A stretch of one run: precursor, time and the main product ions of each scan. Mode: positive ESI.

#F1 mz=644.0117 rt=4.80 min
m/e | INTENSITY
111.073 | 0.10
161.132 | 0.11
184.062 | 0.13
188.024 | 0.12
214.908 | 0.13
222.106 | 0.11
233.102 | 0.12
244.108 | 0.16
253.105 | 0.12
257.305 | 0.10
269.130 | 0.15
320.998 | 0.14
326.191 | 0.94
327.198 | 0.16
335.190 | 0.17
338.032 | 0.13
338.190 | 1.00
339.196 | 0.45
350.404 | 0.15
360.309 | 0.12
369.281 | 0.11
372.247 | 0.11
396.238 | 0.14
415.969 | 0.12
416.475 | 0.12
447.323 | 0.11
481.354 | 0.12
497.351 | 0.11
497.703 | 0.19
505.956 | 0.12
602.030 | 0.30
607.447 | 0.19
622.025 | 0.13
638.007 | 0.14
641.554 | 0.16
644.005 | 0.17

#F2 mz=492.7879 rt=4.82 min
m/e | INTENSITY
144.064 | 0.08
145.039 | 0.06
160.043 | 0.04
170.011 | 0.10
174.005 | 0.05
174.043 | 0.08
180.037 | 0.04
188.030 | 0.05
195.048 | 0.07
200.022 | 0.09
209.042 | 0.05
229.110 | 0.05
234.105 | 0.05
237.110 | 0.14
240.103 | 0.05
243.108 | 0.09
249.110 | 0.11
250.096 | 0.06
257.106 | 0.05
258.116 | 0.13
272.114 | 0.32
298.200 | 0.04
320.177 | 0.16
326.183 | 0.08
335.183 | 1.00
335.682 | 0.33
336.185 | 0.04
337.176 | 0.07
337.686 | 0.05

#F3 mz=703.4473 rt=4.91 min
m/e | INTENSITY
106.047 | 0.15
107.088 | 0.07
129.100 | 0.11
153.128 | 0.35
155.115 | 0.16
156.125 | 0.07
183.109 | 0.11
189.124 | 0.66
201.120 | 1.00
202.131 | 0.13
228.154 | 0.14
230.145 | 0.20
231.184 | 0.07
240.156 | 0.74
258.168 | 0.53
259.160 | 0.08
276.162 | 0.22
276.175 | 0.21
277.149 | 0.08
296.036 | 0.10
301.057 | 0.08
325.261 | 0.08
369.096 | 0.07
385.222 | 0.07
410.307 | 0.07
411.251 | 0.10
428.279 | 0.52
429.258 | 0.15
429.297 | 0.11
446.296 | 0.11
446.330 | 0.07
533.319 | 0.07
542.290 | 0.07
546.686 | 0.07
602.020 | 0.08
703.454 | 0.77

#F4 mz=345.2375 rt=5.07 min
m/e | INTENSITY
95.095 | 0.25
97.053 | 0.20
98.104 | 0.19
102.937 | 0.26
106.050 | 0.61
107.088 | 0.43
114.106 | 0.19
121.101 | 0.29
128.063 | 0.20
130.085 | 0.36
133.111 | 0.23
135.120 | 0.44
142.078 | 0.44
144.107 | 0.19
147.116 | 0.48
153.130 | 0.31
159.114 | 0.20
163.162 | 0.25
164.156 | 0.21
181.151 | 0.24
205.002 | 0.20
217.121 | 0.21
222.195 | 0.23
235.152 | 0.21
240.164 | 0.92
254.180 | 0.18
257.169 | 0.19
257.183 | 0.19
258.171 | 0.67
268.194 | 1.00
269.174 | 0.19
269.205 | 0.30
285.226 | 0.20
311.199 | 0.20
313.197 | 0.18
343.193 | 0.27

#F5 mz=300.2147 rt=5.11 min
m/e | INTENSITY
112.008 | 0.10
113.992 | 0.05
126.955 | 0.05
128.081 | 0.05
141.076 | 0.07
143.094 | 0.07
145.100 | 0.15
156.009 | 0.05
185.143 | 0.06
196.157 | 0.04
198.218 | 0.05
211.153 | 0.04
224.242 | 0.06
236.142 | 0.04
240.122 | 0.05
240.200 | 0.18
240.237 | 0.10
241.243 | 0.05
242.231 | 0.78
242.255 | 1.00
243.258 | 0.06
252.263 | 0.05
253.194 | 0.05
263.069 | 0.04
280.090 | 0.05
284.139 | 0.06
284.177 | 0.05
288.139 | 0.07

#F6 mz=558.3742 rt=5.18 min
m/e | INTENSITY
95.085 | 0.05
105.064 | 0.21
106.050 | 0.08
135.113 | 0.06
144.064 | 0.07
153.127 | 0.05
161.127 | 0.06
179.140 | 0.10
193.168 | 0.08
196.171 | 0.06
211.183 | 0.09
228.154 | 0.06
237.200 | 0.11
238.177 | 0.06
239.174 | 0.21
240.159 | 1.00
241.159 | 0.19
253.187 | 0.06
254.175 | 0.39
255.179 | 0.05
256.187 | 0.09
257.183 | 0.27
258.174 | 0.12
265.183 | 0.07
266.174 | 0.34
267.175 | 0.12
267.201 | 0.10
268.188 | 0.44
271.207 | 0.06
272.182 | 0.05
275.196 | 0.14
283.207 | 0.15
284.191 | 0.17
286.196 | 0.07
301.210 | 0.05
558.383 | 0.09

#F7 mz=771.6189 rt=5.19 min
m/e | INTENSITY
115.084 | 0.11
116.069 | 0.05
125.066 | 0.05
129.102 | 0.06
130.084 | 0.06
147.110 | 0.18
352.297 | 0.04
357.305 | 0.11
358.304 | 0.05
369.306 | 1.00
370.310 | 0.15
385.300 | 0.19
386.288 | 0.05
386.323 | 0.04
397.309 | 0.10
398.317 | 0.05
403.312 | 0.46
404.322 | 0.06
419.289 | 0.09

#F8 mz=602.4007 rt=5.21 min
m/e | INTENSITY
106.048 | 0.16
130.046 | 0.06
135.117 | 0.26
151.146 | 0.06
153.127 | 0.14
154.165 | 0.07
161.132 | 0.11
179.126 | 0.06
179.143 | 0.06
194.157 | 0.11
196.171 | 0.19
222.148 | 0.08
228.159 | 0.16
238.177 | 0.11
240.159 | 1.00
241.162 | 0.13
256.191 | 0.23
258.165 | 0.07
266.174 | 0.31
267.171 | 0.08
272.191 | 0.07
273.214 | 0.06
283.193 | 0.06
284.181 | 0.48
301.209 | 0.39
302.205 | 0.10
319.223 | 0.06
320.225 | 0.07
327.216 | 0.06
333.204 | 0.06
397.309 | 0.07
406.248 | 0.12
505.334 | 0.07
542.351 | 0.07
584.398 | 0.06
602.399 | 0.48

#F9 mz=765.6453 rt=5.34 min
m/e | INTENSITY
129.101 | 0.11
130.083 | 0.07
147.112 | 0.12
383.325 | 1.00
384.326 | 0.19
385.321 | 0.09
411.330 | 0.13

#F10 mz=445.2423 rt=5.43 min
m/e | INTENSITY
98.059 | 0.04
98.093 | 0.04
110.910 | 0.04
111.042 | 0.12
112.049 | 0.05
127.075 | 0.11
129.055 | 0.12
130.034 | 0.05
130.060 | 0.06
130.084 | 0.04
142.092 | 0.04
147.109 | 0.05
155.070 | 0.93
156.071 | 0.12
173.009 | 0.04
173.079 | 1.00
174.081 | 0.05
175.119 | 0.11
176.116 | 0.07
177.116 | 0.06
193.083 | 0.06
193.108 | 0.06
210.978 | 0.06
211.124 | 0.05
217.108 | 0.16
242.105 | 0.06
255.156 | 0.21
256.161 | 0.06
327.134 | 0.05
345.128 | 0.05
345.155 | 0.08
378.097 | 0.06
383.303 | 0.05
387.189 | 0.04
401.204 | 0.05
442.344 | 0.07

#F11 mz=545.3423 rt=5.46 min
m/e | INTENSITY
106.049 | 1.00
110.057 | 0.17
110.094 | 0.15
111.096 | 0.19
120.068 | 0.15
127.128 | 0.17
128.069 | 0.37
130.048 | 0.17
130.083 | 0.25
134.088 | 0.16
139.109 | 0.26
150.136 | 0.19
159.114 | 0.17
175.115 | 0.21
182.152 | 0.25
203.119 | 0.16
210.145 | 0.21
224.166 | 0.54
227.129 | 0.15
234.144 | 0.16
240.157 | 0.35
252.164 | 0.42
255.130 | 0.17
258.162 | 0.70
259.178 | 0.17
268.191 | 0.34
270.170 | 0.20
284.181 | 0.25
451.364 | 0.18
463.355 | 0.83
464.353 | 0.30
475.347 | 0.18
493.352 | 0.24
511.370 | 0.31
529.381 | 0.25
530.392 | 0.16

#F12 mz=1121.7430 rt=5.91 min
m/e | INTENSITY
106.046 | 0.15
212.159 | 0.04
230.171 | 0.12
240.155 | 0.10
240.196 | 0.04
258.165 | 0.64
258.205 | 0.17
259.169 | 0.13
268.186 | 0.13
272.184 | 0.08
276.176 | 0.51
277.176 | 0.08
286.198 | 0.71
287.202 | 0.15
290.194 | 0.13
291.198 | 0.04
304.208 | 0.55
305.210 | 0.12
363.208 | 0.11
391.247 | 0.06
439.356 | 0.19
440.366 | 0.06
456.329 | 0.05
543.361 | 0.42
544.367 | 0.15
561.370 | 1.00
562.375 | 0.42
563.380 | 0.10
583.353 | 0.06

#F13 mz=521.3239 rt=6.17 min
m/e | INTENSITY
99.081 | 0.04
104.106 | 0.08
105.019 | 0.05
107.014 | 0.07
114.038 | 0.07
115.020 | 0.11
116.066 | 0.04
129.102 | 0.06
132.044 | 0.10
133.031 | 0.23
134.035 | 0.04
150.057 | 0.27
157.056 | 0.09
158.067 | 0.05
160.043 | 0.08
161.029 | 0.05
179.038 | 0.37
184.072 | 0.37
188.077 | 0.04
188.174 | 0.05
190.018 | 0.07
192.031 | 0.05
207.038 | 0.06
227.162 | 0.04
239.234 | 0.06
248.054 | 0.06
256.262 | 1.00
257.265 | 0.10
259.154 | 0.04
280.267 | 0.08
298.270 | 0.08
308.257 | 0.05
388.283 | 0.07
395.294 | 0.06
521.327 | 0.08

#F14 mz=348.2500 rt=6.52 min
m/e | INTENSITY
109.103 | 0.07
120.081 | 0.23
121.088 | 0.07
124.078 | 0.05
131.046 | 0.04
140.071 | 0.03
143.071 | 0.04
149.062 | 0.07
156.031 | 0.03
166.095 | 0.04
167.075 | 0.05
178.090 | 0.05
180.105 | 0.04
181.012 | 0.05
190.073 | 0.05
194.083 | 0.04
222.155 | 0.05
222.189 | 0.15
223.189 | 0.04
226.116 | 0.04
234.115 | 0.04
234.228 | 0.05
235.066 | 0.04
247.122 | 0.07
250.187 | 0.05
286.039 | 0.04
294.130 | 0.05
298.197 | 0.04
305.183 | 0.05
308.198 | 0.04
319.223 | 0.03
322.065 | 0.03
322.205 | 0.05
327.224 | 0.03
346.347 | 0.09
348.251 | 1.00

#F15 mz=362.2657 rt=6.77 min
m/e | INTENSITY
106.073 | 0.04
119.087 | 0.03
129.071 | 0.06
132.098 | 0.03
134.101 | 0.03
140.067 | 0.11
149.129 | 0.05
165.115 | 0.04
169.979 | 0.03
182.149 | 0.03
185.101 | 0.04
216.053 | 0.03
220.961 | 0.04
236.195 | 0.06
239.116 | 0.03
243.010 | 0.04
244.064 | 0.03
246.068 | 0.04
250.156 | 0.04
262.213 | 0.03
263.019 | 0.04
263.145 | 0.04
263.197 | 0.03
264.197 | 0.03
271.120 | 0.03
279.171 | 0.07
293.684 | 0.03
294.163 | 0.04
323.197 | 0.04
327.144 | 0.03
331.223 | 0.03
336.228 | 0.04
349.213 | 0.04
351.246 | 0.04
359.377 | 0.04
362.267 | 1.00

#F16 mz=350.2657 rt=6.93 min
m/e | INTENSITY
140.066 | 0.11
222.109 | 0.07
235.242 | 0.05
237.225 | 0.03
251.144 | 0.03
266.185 | 0.06
288.265 | 0.07
291.162 | 0.06
292.230 | 0.05
299.683 | 0.05
302.168 | 0.03
302.197 | 0.03
308.293 | 0.04
310.289 | 0.06
324.216 | 0.03
332.264 | 0.03
348.226 | 0.04
350.264 | 1.00

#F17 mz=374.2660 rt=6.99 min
m/e | INTENSITY
119.015 | 0.19
126.014 | 0.10
132.100 | 0.26
140.060 | 0.06
146.113 | 0.06
147.068 | 0.06
159.118 | 0.11
162.136 | 0.11
167.989 | 0.11
178.152 | 0.06
184.061 | 0.09
201.161 | 0.06
203.109 | 0.08
232.201 | 0.07
243.172 | 0.17
244.177 | 0.05
245.177 | 0.09
247.153 | 0.06
254.196 | 0.06
268.192 | 0.07
270.971 | 0.07
286.127 | 0.09
291.102 | 0.05
298.196 | 0.09
304.140 | 0.08
310.277 | 0.08
311.299 | 0.07
313.943 | 0.07
316.077 | 0.06
320.232 | 0.09
355.265 | 0.07
362.229 | 0.09
374.265 | 1.00

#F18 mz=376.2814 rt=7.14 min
m/e | INTENSITY
103.053 | 0.02
105.066 | 0.03
118.087 | 0.02
120.079 | 0.08
122.101 | 0.02
133.027 | 0.01
140.068 | 0.03
147.129 | 0.02
166.115 | 0.03
167.064 | 0.02
195.102 | 0.03
221.151 | 0.02
232.201 | 0.01
234.054 | 0.02
250.115 | 0.01
250.217 | 0.10
258.215 | 0.02
275.166 | 0.01
276.196 | 0.01
277.214 | 0.02
280.156 | 0.01
310.205 | 0.03
312.155 | 0.01
312.214 | 0.01
333.241 | 0.02
340.174 | 0.03
350.250 | 0.01
351.251 | 0.02
353.197 | 0.02
362.245 | 0.02
366.283 | 0.02
368.238 | 0.01
372.185 | 0.01
374.144 | 0.01
374.243 | 0.01
376.282 | 1.00

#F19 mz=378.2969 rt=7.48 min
m/e | INTENSITY
95.082 | 0.03
136.078 | 0.05
140.067 | 0.11
185.122 | 0.02
219.106 | 0.02
225.165 | 0.03
235.247 | 0.01
271.093 | 0.04
279.249 | 0.03
338.294 | 0.03
339.267 | 0.02
366.273 | 0.02
367.260 | 0.02
376.282 | 0.10
376.376 | 0.02
378.300 | 1.00

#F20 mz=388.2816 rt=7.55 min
m/e | INTENSITY
95.056 | 0.05
116.074 | 0.04
121.041 | 0.05
125.072 | 0.06
132.101 | 1.00
133.102 | 0.10
135.079 | 0.10
153.083 | 0.05
159.127 | 0.06
165.976 | 0.05
167.032 | 0.07
167.989 | 0.06
211.205 | 0.09
231.141 | 0.04
261.022 | 0.04
272.079 | 0.05
282.278 | 0.07
331.316 | 0.06
342.297 | 0.19
385.301 | 0.06
385.347 | 0.05
386.167 | 0.14
388.284 | 0.65

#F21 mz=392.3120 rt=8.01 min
m/e | INTENSITY
107.099 | 0.03
111.027 | 0.02
112.030 | 0.02
133.073 | 0.02
138.052 | 0.03
143.081 | 0.02
152.118 | 0.02
165.147 | 0.03
193.090 | 0.03
195.095 | 0.02
195.123 | 0.15
199.130 | 0.02
203.174 | 0.02
207.122 | 0.02
212.112 | 0.03
213.168 | 0.03
225.136 | 0.02
234.152 | 0.02
238.257 | 0.02
248.989 | 0.02
249.159 | 0.02
250.178 | 0.02
263.217 | 0.02
266.221 | 0.02
280.254 | 0.02
284.268 | 0.01
293.191 | 0.04
294.199 | 0.02
294.235 | 0.02
307.130 | 0.01
309.106 | 0.01
315.137 | 0.02
327.236 | 0.02
390.214 | 0.03
390.305 | 0.14
392.314 | 1.00

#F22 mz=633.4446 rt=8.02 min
m/e | INTENSITY
306.167 | 1.00
306.277 | 0.06
307.171 | 0.14
350.267 | 0.60
351.271 | 0.10
437.298 | 0.13
577.529 | 0.08
633.443 | 0.48

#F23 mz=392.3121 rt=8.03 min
m/e | INTENSITY
101.044 | 0.03
111.022 | 0.02
124.087 | 0.02
151.145 | 0.02
158.087 | 0.03
177.064 | 0.03
181.107 | 0.04
182.105 | 0.02
191.134 | 0.02
193.099 | 0.02
195.117 | 0.39
196.125 | 0.05
197.103 | 0.03
198.859 | 0.02
205.190 | 0.02
221.138 | 0.02
225.127 | 0.03
225.154 | 0.02
228.944 | 0.02
233.154 | 0.02
237.159 | 0.03
249.171 | 0.02
261.156 | 0.02
265.199 | 0.02
271.988 | 0.02
276.193 | 0.03
293.189 | 0.04
295.201 | 0.03
299.166 | 0.03
308.257 | 0.02
311.746 | 0.02
312.093 | 0.03
338.841 | 0.02
390.298 | 0.12
392.310 | 1.00

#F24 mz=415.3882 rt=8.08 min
m/e | INTENSITY
95.075 | 0.08
113.072 | 0.08
116.068 | 0.26
122.099 | 0.09
132.101 | 1.00
132.127 | 0.08
133.055 | 0.06
158.092 | 0.42
158.909 | 0.06
159.102 | 0.05
161.090 | 0.05
165.095 | 0.07
171.070 | 0.07
175.117 | 0.44
183.138 | 0.06
184.954 | 0.06
190.009 | 0.10
204.179 | 0.06
239.242 | 0.15
240.164 | 0.10
241.036 | 0.06
277.175 | 0.05
278.204 | 0.08
295.194 | 0.06
308.292 | 0.06
310.311 | 0.09
311.746 | 0.06
354.314 | 0.08
355.223 | 0.07
355.310 | 0.09
368.334 | 0.08
376.318 | 0.07
396.321 | 0.10
412.391 | 0.08
413.310 | 0.14
413.350 | 0.38

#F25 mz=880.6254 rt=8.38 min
m/e | INTENSITY
106.045 | 0.14
130.046 | 0.17
240.157 | 0.77
241.163 | 0.16
252.160 | 0.15
254.173 | 0.11
258.169 | 0.54
262.139 | 0.11
266.172 | 0.83
267.176 | 0.15
270.163 | 0.17
272.184 | 0.18
276.177 | 0.25
284.186 | 1.00
294.276 | 0.58
295.283 | 0.15
298.163 | 0.15
302.195 | 0.17
308.259 | 0.16
308.293 | 0.13
322.239 | 0.10
322.272 | 0.48
336.283 | 0.20
541.347 | 0.17
542.346 | 0.12
546.383 | 0.12
551.326 | 0.28
552.325 | 0.14
559.360 | 0.13
579.445 | 0.11
605.449 | 0.30
862.629 | 0.13
876.595 | 0.14
877.608 | 0.28
878.611 | 0.96
880.616 | 0.29

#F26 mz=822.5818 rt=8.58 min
m/e | INTENSITY
106.050 | 0.11
130.048 | 0.05
153.128 | 0.06
212.130 | 0.08
212.162 | 0.17
230.174 | 0.11
240.158 | 0.99
241.163 | 0.16
258.168 | 0.42
276.174 | 0.18
277.181 | 0.05
280.262 | 0.13
308.250 | 0.08
308.274 | 0.04
341.207 | 0.04
410.285 | 0.05
469.285 | 0.09
469.312 | 0.08
483.306 | 0.04
497.317 | 1.00
498.314 | 0.24
499.325 | 0.04
515.325 | 0.18
516.320 | 0.08

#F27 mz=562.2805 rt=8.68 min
m/e | INTENSITY
189.128 | 0.07
191.137 | 0.07
233.155 | 0.06
247.206 | 1.00
248.209 | 0.15
251.045 | 0.04
283.165 | 0.06
356.111 | 0.13
395.278 | 0.05
506.217 | 0.05

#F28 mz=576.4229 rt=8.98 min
m/e | INTENSITY
168.028 | 0.02
258.149 | 0.02
320.182 | 0.41
320.236 | 0.02
321.176 | 0.03
322.226 | 0.02
350.266 | 0.04
352.264 | 0.02
529.427 | 0.02
558.409 | 0.02
559.417 | 0.03
574.428 | 0.03
576.419 | 1.00

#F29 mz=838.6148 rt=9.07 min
m/e | INTENSITY
153.126 | 0.06
194.152 | 0.04
212.164 | 0.14
222.151 | 0.07
230.173 | 0.07
240.159 | 0.83
241.161 | 0.11
254.175 | 0.07
258.170 | 0.42
259.170 | 0.08
268.190 | 0.04
272.185 | 0.06
276.179 | 0.17
282.277 | 0.05
296.295 | 0.07
324.290 | 0.10
479.310 | 0.06
497.322 | 1.00
498.324 | 0.28
511.341 | 0.28
512.339 | 0.06
515.332 | 0.32
516.335 | 0.05
525.353 | 0.07
529.351 | 0.10

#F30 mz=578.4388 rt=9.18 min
m/e | INTENSITY
105.067 | 0.01
193.115 | 0.01
217.093 | 0.01
242.199 | 0.01
254.239 | 0.01
255.250 | 0.01
267.179 | 0.02
272.165 | 0.01
282.277 | 0.01
299.236 | 0.01
299.315 | 0.01
304.187 | 0.02
308.245 | 0.01
322.198 | 0.32
323.205 | 0.05
324.304 | 0.01
392.196 | 0.02
415.188 | 0.01
560.430 | 0.04
561.415 | 0.02
575.402 | 0.01
576.393 | 0.02
576.425 | 0.03
576.470 | 0.02
576.537 | 0.02
578.436 | 1.00

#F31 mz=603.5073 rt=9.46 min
m/e | INTENSITY
254.248 | 0.05
275.275 | 0.04
322.238 | 0.14
350.268 | 1.00
351.270 | 0.19
388.280 | 0.05
601.512 | 0.06
603.509 | 0.68

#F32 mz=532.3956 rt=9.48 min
m/e | INTENSITY
138.128 | 0.05
151.070 | 0.07
161.128 | 0.04
164.114 | 0.06
167.994 | 0.03
196.000 | 0.05
205.075 | 0.04
237.147 | 0.03
249.236 | 0.08
276.120 | 0.06
276.164 | 0.10
279.212 | 0.03
291.227 | 0.05
304.238 | 0.05
317.216 | 0.05
359.354 | 0.03
362.331 | 0.05
363.781 | 0.05
366.266 | 0.02
381.349 | 0.09
403.235 | 0.02
429.244 | 0.02
431.227 | 0.07
432.378 | 0.05
433.219 | 0.06
436.239 | 0.02
502.473 | 0.06
529.302 | 0.07
529.405 | 0.05
529.467 | 0.03
529.519 | 0.02
530.385 | 0.06
530.440 | 0.03
530.485 | 0.04
532.400 | 1.00

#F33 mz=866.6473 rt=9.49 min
m/e | INTENSITY
106.048 | 0.13
143.086 | 0.05
153.124 | 0.12
167.141 | 0.09
222.159 | 0.06
230.170 | 0.12
240.161 | 0.65
241.154 | 0.06
254.172 | 0.15
258.171 | 0.24
258.206 | 0.05
268.189 | 0.23
269.196 | 0.08
272.185 | 0.08
276.176 | 0.14
286.201 | 0.31
287.201 | 0.05
290.198 | 0.07
296.302 | 0.14
304.216 | 0.16
305.206 | 0.06
310.306 | 0.05
324.294 | 0.16
338.307 | 0.06
339.223 | 0.07
363.202 | 0.06
497.353 | 0.07
498.362 | 0.08
511.339 | 0.27
525.348 | 1.00
526.349 | 0.26
529.361 | 0.09
539.373 | 0.08
540.362 | 0.07
543.358 | 0.22
544.365 | 0.10

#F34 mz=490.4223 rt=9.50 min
m/e | INTENSITY
121.095 | 0.02
137.132 | 0.03
142.124 | 0.02
151.098 | 0.02
220.164 | 0.03
234.188 | 0.03
237.224 | 0.01
248.142 | 0.03
269.135 | 0.02
381.260 | 0.08
381.331 | 0.03
395.404 | 0.04
398.431 | 0.03
407.217 | 0.03
434.355 | 0.02
455.368 | 0.02
459.439 | 0.02
469.452 | 0.03
487.347 | 0.06
487.430 | 0.03
487.466 | 0.03
488.415 | 0.01
488.474 | 0.02
490.422 | 1.00

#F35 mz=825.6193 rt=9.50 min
m/e | INTENSITY
106.051 | 0.28
137.132 | 0.04
156.138 | 0.06
161.126 | 0.05
179.144 | 0.10
181.157 | 0.14
238.182 | 0.24
239.180 | 0.04
240.196 | 0.25
262.139 | 0.07
266.174 | 0.36
267.179 | 0.08
268.190 | 0.38
269.194 | 0.05
284.187 | 1.00
285.186 | 0.20
286.200 | 0.38
287.206 | 0.10
302.196 | 0.16
304.206 | 0.16
371.225 | 0.04
501.292 | 0.38
502.299 | 0.14
551.370 | 0.11
552.365 | 0.07
569.387 | 0.21
570.378 | 0.07
589.419 | 0.04
821.571 | 0.05
825.610 | 0.06

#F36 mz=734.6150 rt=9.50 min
m/e | INTENSITY
158.092 | 0.12
175.119 | 0.06
184.070 | 0.08
397.303 | 0.16
398.319 | 0.09
399.328 | 0.22
408.314 | 0.05
411.328 | 0.34
412.333 | 0.11
413.344 | 0.55
414.353 | 0.06
425.345 | 1.00
426.346 | 0.32
427.354 | 0.06
439.360 | 0.05
589.511 | 0.05
590.518 | 0.05
734.605 | 0.17

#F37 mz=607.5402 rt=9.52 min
m/e | INTENSITY
254.247 | 1.00
255.256 | 0.14
272.260 | 0.07
280.264 | 0.56
281.266 | 0.07
308.294 | 0.09
337.297 | 0.04

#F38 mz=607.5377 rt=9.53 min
m/e | INTENSITY
115.086 | 0.09
254.247 | 1.00
255.250 | 0.25
256.256 | 0.04
272.257 | 0.07
280.264 | 0.57
281.271 | 0.06
282.279 | 0.09
308.290 | 0.07
309.305 | 0.06
338.273 | 0.05

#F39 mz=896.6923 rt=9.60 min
m/e | INTENSITY
109.024 | 0.07
118.085 | 0.12
126.054 | 0.08
134.094 | 0.08
154.083 | 0.09
160.080 | 0.19
178.087 | 1.00
179.090 | 0.09
196.095 | 0.47
214.104 | 0.11
215.115 | 0.06
282.274 | 0.10
295.164 | 0.07
310.277 | 0.18
328.287 | 0.14
329.287 | 0.08
338.302 | 0.19
342.299 | 0.08
356.313 | 0.10
487.352 | 0.33
488.362 | 0.15
501.365 | 0.17
505.354 | 0.12
506.365 | 0.11
515.387 | 0.24
516.384 | 0.09
519.384 | 0.10
520.366 | 0.06
523.373 | 0.15
533.391 | 0.18
534.387 | 0.07
541.388 | 0.13
542.377 | 0.09
551.405 | 0.09
555.398 | 0.07
569.413 | 0.11

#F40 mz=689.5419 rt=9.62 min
m/e | INTENSITY
110.097 | 0.02
115.087 | 0.02
116.072 | 0.02
119.047 | 0.02
121.104 | 0.02
125.067 | 0.02
137.068 | 0.12
147.114 | 0.02
148.094 | 0.02
152.135 | 0.02
161.136 | 0.02
166.051 | 0.02
168.000 | 0.02
197.131 | 0.02
227.075 | 0.02
336.259 | 0.03
350.264 | 0.38
351.270 | 0.10
377.307 | 0.02
395.329 | 0.04
411.347 | 0.02
547.473 | 0.03
549.500 | 0.02
575.467 | 0.06
576.483 | 0.03
589.507 | 0.03
671.525 | 0.03
672.539 | 0.02
673.547 | 0.02
686.540 | 0.14
686.633 | 0.03
687.546 | 0.12
687.652 | 0.02
689.541 | 1.00

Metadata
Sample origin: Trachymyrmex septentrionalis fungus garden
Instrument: maXis
Preparation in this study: Fungus gardens extracted with dichloromethane:methanol 2:1; UltiMate 3000 UPLC, Kinetex C18 1.7 um 50x2.1 mm column, maXis Q-TOF, ESI positive.
Study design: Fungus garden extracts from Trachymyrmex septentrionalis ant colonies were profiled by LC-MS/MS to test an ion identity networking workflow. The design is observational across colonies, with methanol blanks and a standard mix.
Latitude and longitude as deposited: 34.92 N, 79.35 W
Extract: dichloromethane-methanol 2:1
Material: fungus garden
Method: reverse phase C18, ESI positive, maXis Q-TOF
Project: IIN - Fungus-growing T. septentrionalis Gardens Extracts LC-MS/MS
